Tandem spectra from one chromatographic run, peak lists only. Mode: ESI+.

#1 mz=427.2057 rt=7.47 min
>33% at m/z 183.080, 247.894, 252.165, 304.309, 307.222, 311.294, 366.761, 380.397, 383.166, 425.300.

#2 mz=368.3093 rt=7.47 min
>33% at m/z 96.098, 161.137, 175.979, 176.161, 240.857, 275.275, 313.315, 337.172, 337.918, 353.119.

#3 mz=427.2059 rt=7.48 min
>33% at m/z 160.116, 162.936, 182.050, 204.966, 222.986, 253.171, 329.108, 365.196, 410.442, 417.732.

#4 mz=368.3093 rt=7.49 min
>33% at m/z 107.087, 218.960, 294.303, 295.232, 300.674, 324.309, 337.783.
8-33% at m/z 151.847.

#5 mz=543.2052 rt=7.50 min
>33% at m/z 134.944, 161.975, 195.062, 218.963, 330.116, 357.143, 372.204, 409.162, 540.392, 541.403.

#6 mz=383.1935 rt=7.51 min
>33% at m/z 101.939, 120.045, 132.084, 142.934, 193.088, 203.894, 252.178, 324.313, 381.224, 381.388.

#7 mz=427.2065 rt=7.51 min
>33% at m/z 215.125, 267.134, 385.159, 391.269, 420.274, 425.493.

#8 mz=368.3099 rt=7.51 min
>33% at m/z 142.967, 157.098, 203.068, 322.309, 322.863, 325.152.
8-33% at m/z 327.359.

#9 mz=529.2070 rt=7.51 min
>33% at m/z 115.021, 143.014.
8-33% at m/z 198.042, 313.850, 361.175, 397.292, 402.657, 405.281, 482.384, 526.296.

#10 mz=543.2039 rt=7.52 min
>33% at m/z 128.966, 190.964, 194.926, 216.983, 224.007, 234.993, 245.023, 331.095, 509.129, 540.390.

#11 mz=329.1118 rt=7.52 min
>33% at m/z 136.936, 146.931, 180.944, 182.856, 197.046, 218.992, 220.978, 233.024, 240.265, 245.012.

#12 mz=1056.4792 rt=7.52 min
>33% at m/z 537.393, 538.397, 539.395.
8-33% at m/z 540.394.

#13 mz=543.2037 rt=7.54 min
>33% at m/z 147.085, 162.936, 180.944, 230.998, 234.957, 252.962, 329.120, 331.104, 540.394, 541.513.

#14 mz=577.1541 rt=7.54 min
>33% at m/z 122.097, 168.936, 170.938, 184.891, 240.960, 242.955, 409.146, 529.841, 575.400.
8-33% at m/z 189.934.

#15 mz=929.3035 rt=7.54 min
>33% at m/z 172.116, 415.185, 537.392.
8-33% at m/z 116.053, 313.276, 413.259, 415.242, 416.193, 418.185, 538.394.

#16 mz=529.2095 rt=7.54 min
>33% at m/z 104.998, 115.020, 133.035, 140.145, 143.016, 144.019, 156.142, 177.079, 277.224, 502.799.

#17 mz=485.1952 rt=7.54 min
>33% at m/z 129.990, 184.883, 184.948, 186.981, 277.190, 285.069, 359.185, 427.350, 448.730, 466.775.

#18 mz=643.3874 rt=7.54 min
>33% at m/z 121.011, 123.011, 132.075, 137.007, 152.999, 284.280, 391.305, 391.350, 537.398.
8-33% at m/z 538.400.

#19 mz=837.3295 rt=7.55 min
>33% at m/z 98.979, 135.005, 139.070, 158.962, 253.878, 265.958, 362.934, 538.385, 604.525, 835.664.

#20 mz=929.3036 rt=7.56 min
>33% at m/z 116.051, 415.185, 537.396.
8-33% at m/z 135.083, 172.113, 173.122, 415.282, 416.193, 417.186, 538.393.

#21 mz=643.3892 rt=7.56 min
>33% at m/z 137.007, 138.008, 153.003, 391.294, 392.309.
8-33% at m/z 118.996, 130.165, 163.921, 231.998, 640.433.

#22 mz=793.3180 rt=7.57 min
>33% at m/z 150.975, 277.177, 279.209, 415.324, 450.292, 465.242, 538.394, 539.385, 730.441, 776.722.

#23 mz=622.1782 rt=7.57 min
>33% at m/z 242.957, 537.386, 538.395, 579.340.
8-33% at m/z 193.059, 210.982, 218.975, 235.012, 240.965, 411.155.

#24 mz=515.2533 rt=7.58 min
>33% at m/z 143.016.
8-33% at m/z 105.001, 115.022, 133.033, 161.025.
<8% at m/z 106.005, 117.018, 119.017, 144.017, 145.014.

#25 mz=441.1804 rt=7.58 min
>33% at m/z 142.939, 148.916, 227.176, 331.050, 353.209, 372.155, 381.182, 395.149, 425.185, 438.236.

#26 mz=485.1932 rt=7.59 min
>33% at m/z 119.092, 143.163, 288.237, 355.232, 425.313, 443.300, 449.241.
8-33% at m/z 144.167, 252.833, 282.983.

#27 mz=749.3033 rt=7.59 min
>33% at m/z 130.156, 229.040, 257.225, 409.133, 456.216, 537.395, 539.412, 577.309, 709.428, 746.047.

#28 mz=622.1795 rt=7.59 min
>33% at m/z 240.958, 242.957, 411.138, 537.381, 579.343, 620.383.
8-33% at m/z 150.008, 152.943, 580.479, 619.408.

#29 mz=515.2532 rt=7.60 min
>33% at m/z 143.017.
8-33% at m/z 115.021, 144.021, 145.015.
<8% at m/z 105.001, 112.083, 116.024, 133.032, 142.928, 161.028.

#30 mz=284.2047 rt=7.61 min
>33% at m/z 130.126, 158.150, 171.118, 210.887, 212.199, 238.138, 251.149, 259.192, 276.161.
8-33% at m/z 119.120.

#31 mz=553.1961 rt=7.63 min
>33% at m/z 203.187, 283.258, 298.356, 357.208, 518.337, 550.626, 551.374, 551.630.
8-33% at m/z 137.094, 519.824.

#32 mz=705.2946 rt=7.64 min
>33% at m/z 129.990, 184.886, 262.177, 269.139, 337.308, 433.263, 453.236, 619.900, 660.483, 666.563.

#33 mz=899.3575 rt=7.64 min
>33% at m/z 537.389, 538.395.
8-33% at m/z 539.392, 540.388.
<8% at m/z 342.147, 361.679, 371.284, 385.238, 473.140, 536.690.

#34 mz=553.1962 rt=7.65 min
>33% at m/z 207.032, 239.091, 298.349, 482.953, 507.788, 518.836, 550.340, 550.621, 551.350, 551.626.

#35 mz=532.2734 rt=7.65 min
>33% at m/z 115.022, 143.015, 145.014, 529.408.
8-33% at m/z 105.007, 117.018, 161.032, 162.031, 195.015, 495.304.

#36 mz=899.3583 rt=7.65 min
>33% at m/z 537.390, 538.397.
8-33% at m/z 296.328, 539.393, 540.393, 705.479, 896.589, 897.623.
<8% at m/z 274.170, 385.222.

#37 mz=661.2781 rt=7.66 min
>33% at m/z 120.989, 122.912, 135.116, 207.049, 224.971, 228.140, 256.189, 369.101, 438.236, 659.358.

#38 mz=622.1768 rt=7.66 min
>33% at m/z 150.028, 186.946, 241.968, 242.955, 313.181, 537.398, 577.339, 579.391, 581.321, 619.452.

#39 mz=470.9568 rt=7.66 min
>33% at m/z 116.054, 128.143, 166.983, 172.118, 182.943, 331.119, 348.151.
8-33% at m/z 173.126, 202.969, 247.031.

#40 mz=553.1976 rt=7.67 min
>33% at m/z 175.953, 299.352, 321.199, 378.428, 467.017, 518.863, 528.285, 550.632, 551.452, 551.631.

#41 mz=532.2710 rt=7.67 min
>33% at m/z 107.966, 115.023, 123.075, 143.017, 145.005, 159.060, 161.025, 444.315, 529.370, 530.400.

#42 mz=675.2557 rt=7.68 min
>33% at m/z 537.396.
8-33% at m/z 114.112, 206.935, 277.075, 350.048, 403.145, 536.441, 538.396, 594.706, 657.954.

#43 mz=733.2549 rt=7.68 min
>33% at m/z 193.078, 249.128, 261.080, 279.085, 291.174, 307.149, 329.174, 353.160, 448.057, 673.467.

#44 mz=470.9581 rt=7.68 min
>33% at m/z 96.082, 116.054, 172.114, 174.120, 179.172, 185.889, 251.038, 269.024, 363.191, 469.386.

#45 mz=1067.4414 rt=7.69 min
>33% at m/z 537.392, 538.398, 551.412, 553.363.
8-33% at m/z 226.949, 267.040, 284.942, 313.181, 352.884, 554.373.

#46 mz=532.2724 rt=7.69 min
>33% at m/z 115.025, 133.033, 133.097, 137.108, 143.016, 144.025, 249.071, 369.201, 513.572, 529.367.

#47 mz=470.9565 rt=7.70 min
>33% at m/z 116.054, 138.110, 158.970, 172.117, 199.128, 288.055, 329.170, 469.377.
8-33% at m/z 173.117, 327.187.

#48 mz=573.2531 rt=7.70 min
>33% at m/z 99.916, 200.952, 213.014, 240.960, 348.141, 417.261, 487.297, 507.380, 532.355, 570.353.

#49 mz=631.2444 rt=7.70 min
>33% at m/z 158.967, 206.963, 226.948, 275.058, 299.096, 395.232, 447.989, 584.976, 598.393, 620.991.

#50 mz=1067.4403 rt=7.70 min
>33% at m/z 537.394, 551.408, 553.369, 554.375, 555.366.
8-33% at m/z 207.044, 218.925, 256.804, 272.894, 387.343.

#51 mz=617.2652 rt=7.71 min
>33% at m/z 240.962, 409.152, 577.338.
8-33% at m/z 121.087, 133.085, 242.955, 410.145, 411.147, 537.394, 579.332.

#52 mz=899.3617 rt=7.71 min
>33% at m/z 537.390, 538.398.
8-33% at m/z 184.888, 252.880, 364.182, 371.162, 385.171, 828.254, 895.591, 897.583.

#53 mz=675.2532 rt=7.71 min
>33% at m/z 200.174, 537.388, 538.397.
8-33% at m/z 180.954, 371.165, 506.883, 539.415, 581.967, 672.496, 672.956.

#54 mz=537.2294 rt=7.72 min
>33% at m/z 369.207.
8-33% at m/z 168.853, 184.888, 240.962, 248.823, 254.837, 331.014, 370.214, 393.754, 402.051.

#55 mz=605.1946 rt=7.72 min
>33% at m/z 537.396, 538.399.
8-33% at m/z 195.001, 230.993, 251.117, 266.081, 301.099, 519.366, 539.016, 602.341.

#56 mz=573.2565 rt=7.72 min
>33% at m/z 150.145, 193.050, 236.987, 240.953, 300.899, 371.145, 511.423, 515.843, 525.320, 571.416.

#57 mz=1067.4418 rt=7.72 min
>33% at m/z 551.407, 553.370, 555.375.
8-33% at m/z 242.916, 256.938, 281.005, 487.763, 537.384, 539.389, 554.383.

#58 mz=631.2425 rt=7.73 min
>33% at m/z 157.973, 223.951, 284.848, 357.136, 372.343, 421.251, 472.314, 517.209, 575.379, 598.376.

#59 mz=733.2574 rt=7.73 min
>33% at m/z 207.066, 233.081, 235.098, 251.089, 279.086, 280.089, 297.100, 433.205, 621.366, 673.462.

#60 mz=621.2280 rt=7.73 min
>33% at m/z 184.943, 188.960, 240.957, 242.955, 348.817, 409.147, 410.136, 537.395, 578.341, 579.324.

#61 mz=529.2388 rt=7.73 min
>33% at m/z 143.015.
8-33% at m/z 164.156, 234.134, 283.258, 302.299, 304.973, 312.294, 346.931, 416.209, 462.919.

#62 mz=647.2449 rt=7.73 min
>33% at m/z 121.013, 155.017, 190.121, 211.060, 229.070, 301.210, 476.290, 481.201, 535.327, 537.333.

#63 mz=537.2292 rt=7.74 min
>33% at m/z 169.054, 277.188, 298.044, 298.841, 369.209, 370.208, 392.152, 494.410, 497.299, 537.230.

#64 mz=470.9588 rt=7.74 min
>33% at m/z 116.053, 172.115.
8-33% at m/z 117.055, 173.121, 174.112.
<8% at m/z 101.867, 128.145, 234.040, 269.034, 339.098.

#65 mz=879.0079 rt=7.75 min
>33% at m/z 172.115, 471.105, 473.102.
8-33% at m/z 116.054, 472.107, 474.104.
<8% at m/z 173.119, 268.025, 286.032, 475.098.

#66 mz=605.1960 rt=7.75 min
>33% at m/z 537.395, 538.396.
8-33% at m/z 153.076, 173.076, 178.994, 256.227, 289.174, 539.388, 603.405, 603.538.

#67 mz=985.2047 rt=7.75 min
>33% at m/z 172.115, 471.104, 472.110, 473.103.
8-33% at m/z 116.053, 128.145, 173.115, 288.032, 474.107, 475.096.

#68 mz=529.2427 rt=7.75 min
>33% at m/z 143.018, 163.109, 192.895, 242.841, 283.265, 342.257, 380.297, 511.341, 527.394, 527.540.

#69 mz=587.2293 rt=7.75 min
>33% at m/z 184.886, 215.146, 224.884, 226.947, 241.163, 277.045, 391.269, 521.741, 544.324, 585.387.

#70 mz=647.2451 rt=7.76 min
>33% at m/z 112.146, 138.008, 146.052, 193.057, 537.404, 578.816, 587.422, 637.280, 643.570, 645.482.

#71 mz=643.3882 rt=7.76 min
>33% at m/z 116.055, 121.012, 137.012, 153.996, 172.119, 283.264, 392.311, 473.097, 535.333, 640.439.

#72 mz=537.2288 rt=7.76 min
>33% at m/z 233.249, 282.294, 369.208.
8-33% at m/z 303.147, 368.803, 435.727, 459.290, 463.805, 504.519, 534.830.

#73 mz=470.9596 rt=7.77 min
>33% at m/z 116.053, 172.115.
8-33% at m/z 128.143.
<8% at m/z 104.937, 124.115, 173.116, 268.026, 270.027, 395.172, 429.287.

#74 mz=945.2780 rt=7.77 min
>33% at m/z 537.396, 538.397.
8-33% at m/z 158.966, 226.952, 227.075, 431.162, 539.397, 540.392, 627.958.
<8% at m/z 228.069.

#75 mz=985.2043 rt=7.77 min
>33% at m/z 172.116, 471.104, 473.102.
8-33% at m/z 116.053, 173.118, 286.033, 288.035, 472.106, 474.099, 475.101.

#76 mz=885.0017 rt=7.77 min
>33% at m/z 172.115, 473.102, 474.103.
8-33% at m/z 116.053, 288.031, 471.102, 472.108, 475.099.
<8% at m/z 173.116, 174.110.

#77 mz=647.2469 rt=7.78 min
>33% at m/z 121.013, 123.013, 134.095, 135.005, 535.304, 536.326, 538.406, 589.901, 603.479, 645.489.

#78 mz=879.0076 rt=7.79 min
>33% at m/z 172.115, 471.105, 473.102.
8-33% at m/z 116.053, 286.036, 472.105, 474.102, 475.100.
<8% at m/z 173.121, 288.032.

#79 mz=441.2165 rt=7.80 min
>33% at m/z 107.962, 111.044, 115.058, 193.094, 312.283, 325.292, 371.161, 383.260, 438.240, 439.491.

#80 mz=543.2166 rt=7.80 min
>33% at m/z 162.934, 180.940, 209.053, 209.073, 330.388, 536.805, 539.390, 540.388, 540.420, 540.861.

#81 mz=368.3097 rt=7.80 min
>33% at m/z 266.997, 301.206, 366.448, 366.685.
8-33% at m/z 352.902.

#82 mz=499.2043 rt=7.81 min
>33% at m/z 108.057, 124.899, 129.992, 149.035, 161.039, 172.122, 184.889, 215.131, 222.167, 345.135.

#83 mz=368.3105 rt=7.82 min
>33% at m/z 122.095, 132.047, 182.082, 182.816, 212.111, 268.985, 274.088, 307.275, 324.320, 341.164.

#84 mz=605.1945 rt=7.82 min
>33% at m/z 537.388, 538.390, 603.404.
8-33% at m/z 133.081, 184.890, 230.996, 260.735, 330.077, 415.040, 537.257.

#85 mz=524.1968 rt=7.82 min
>33% at m/z 139.113, 184.892, 185.127, 491.228, 510.937, 522.601.
8-33% at m/z 129.988, 274.249, 386.195, 443.057.

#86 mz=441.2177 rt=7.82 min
>33% at m/z 116.055, 140.987, 212.121, 215.125, 372.174, 398.256, 435.332, 438.502, 438.898.
8-33% at m/z 284.233.

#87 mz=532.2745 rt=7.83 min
>33% at m/z 140.138, 143.016, 144.017, 148.991, 173.076, 217.068, 226.091, 424.808, 529.403, 530.380.

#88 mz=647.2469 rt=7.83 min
>33% at m/z 149.064, 200.952, 226.952, 229.065, 300.091, 332.917, 392.309, 473.102, 535.320, 604.291.

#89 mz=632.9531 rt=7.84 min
>33% at m/z 158.960, 183.174, 223.097, 226.948, 252.734, 374.123, 491.329, 567.371, 598.375, 631.437.

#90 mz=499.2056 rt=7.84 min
>33% at m/z 116.051, 125.157, 149.061, 158.963, 184.890, 226.953, 259.785, 330.876, 355.700, 369.216.

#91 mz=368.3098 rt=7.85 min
>33% at m/z 129.988, 276.743, 299.061, 323.314, 324.342, 344.263.
8-33% at m/z 267.001.

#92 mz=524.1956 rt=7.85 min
>33% at m/z 184.889, 209.082, 273.176, 320.863, 357.151, 387.269, 391.178, 408.175, 522.592, 522.677.

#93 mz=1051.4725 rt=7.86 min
>33% at m/z 537.394, 538.396.
8-33% at m/z 539.393.
<8% at m/z 540.394.

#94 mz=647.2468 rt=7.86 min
>33% at m/z 392.297, 535.327, 536.332.
8-33% at m/z 116.051, 118.996, 142.936, 173.008, 252.880, 337.304, 405.201.

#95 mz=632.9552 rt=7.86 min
>33% at m/z 164.944, 226.951, 249.190, 405.145, 562.371, 596.390, 598.390, 626.273, 630.359, 631.431.

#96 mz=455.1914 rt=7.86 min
>33% at m/z 148.130, 157.086, 181.017, 219.060, 273.212, 289.180, 318.717, 348.158, 438.227, 453.320.

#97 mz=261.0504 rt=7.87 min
>33% at m/z 124.901, 174.088, 184.223, 194.873, 233.124, 248.120, 249.127.
8-33% at m/z 252.170.

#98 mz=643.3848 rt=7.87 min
>33% at m/z 121.013, 122.012, 137.007, 153.002, 171.011, 283.258.
8-33% at m/z 255.229, 535.334, 537.399, 641.617.

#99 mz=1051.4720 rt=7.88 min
>33% at m/z 537.393, 538.396.
8-33% at m/z 539.391.
<8% at m/z 540.386, 540.423, 665.432.

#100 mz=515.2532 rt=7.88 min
>33% at m/z 143.016, 158.967.
8-33% at m/z 147.066, 161.031, 163.137, 174.109, 184.885, 250.187, 270.033, 397.153.

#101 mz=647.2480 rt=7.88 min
>33% at m/z 535.315, 536.331, 537.362, 645.413.
8-33% at m/z 107.966, 137.008, 155.018, 424.199, 537.330, 593.410.

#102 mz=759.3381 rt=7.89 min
>33% at m/z 120.088, 130.970, 226.943, 226.984, 249.894, 311.917, 318.888, 535.324, 702.447, 719.908.

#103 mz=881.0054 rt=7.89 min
>33% at m/z 172.115, 471.103, 473.101.
8-33% at m/z 116.052, 128.146, 173.115, 286.035, 472.109, 474.102, 475.095.

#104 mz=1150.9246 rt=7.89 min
>33% at m/z 226.951, 265.964, 299.926, 357.072, 369.873, 437.869, 566.883, 716.804, 744.666, 790.527.

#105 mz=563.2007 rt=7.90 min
>33% at m/z 158.965, 184.891, 226.951, 233.033, 243.101, 282.283, 312.329, 541.004, 560.376, 560.532.

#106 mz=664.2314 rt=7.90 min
>33% at m/z 111.117, 153.014, 184.897, 283.253, 311.298, 473.529, 549.499, 571.788, 661.466, 662.464.

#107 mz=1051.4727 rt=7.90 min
>33% at m/z 537.394, 538.394.
8-33% at m/z 539.403.
<8% at m/z 158.960, 226.941, 323.053, 396.225, 410.430, 540.392, 543.141.

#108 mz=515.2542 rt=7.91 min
>33% at m/z 95.992, 115.021, 116.023, 135.028, 143.013, 144.025, 156.946, 172.864, 512.269, 513.279.

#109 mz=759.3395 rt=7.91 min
>33% at m/z 243.943, 352.803, 405.186, 517.340, 535.306, 536.322, 647.448, 648.455, 694.463, 742.496.

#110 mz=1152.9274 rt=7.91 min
>33% at m/z 1151.280.
8-33% at m/z 175.035, 184.897, 226.981, 265.963, 337.853, 383.096, 406.834, 436.238, 480.772.

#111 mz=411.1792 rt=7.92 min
>33% at m/z 137.006, 139.980, 168.036, 169.057, 216.971, 251.979, 269.099, 294.682, 371.166, 394.239.

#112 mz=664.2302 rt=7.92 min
>33% at m/z 121.015, 143.814, 156.946, 200.950, 243.937, 304.163, 311.289, 437.174, 495.432, 620.703.

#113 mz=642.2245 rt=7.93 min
>33% at m/z 121.016, 283.261, 640.427.
8-33% at m/z 137.013, 154.005, 199.105, 253.069, 284.271, 471.103, 619.261.

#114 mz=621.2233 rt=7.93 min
>33% at m/z 135.079, 235.171, 262.139, 277.930, 311.287, 504.350, 527.810, 585.361, 618.429, 619.406.

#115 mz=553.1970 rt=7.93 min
>33% at m/z 184.894, 254.183, 287.147, 289.157, 299.354, 489.259, 550.627, 551.359, 551.618.
8-33% at m/z 107.966.

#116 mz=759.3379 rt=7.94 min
>33% at m/z 158.961, 226.951, 535.324, 647.437, 647.452, 648.457, 664.407, 729.006, 756.476, 757.474.

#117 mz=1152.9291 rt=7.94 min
>33% at m/z 158.957, 299.055, 357.067, 371.162, 430.864, 439.195, 472.197, 682.983, 1151.253, 1151.301.

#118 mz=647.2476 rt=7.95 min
>33% at m/z 535.320.
8-33% at m/z 167.069, 195.068, 211.065, 423.193, 461.255, 479.266, 536.325, 537.337, 644.474.

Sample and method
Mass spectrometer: maXis
Run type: standard
Method: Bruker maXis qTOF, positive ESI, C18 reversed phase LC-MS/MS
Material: natural product library compound MLS001075556
Dataset: NIH Natural Products Library
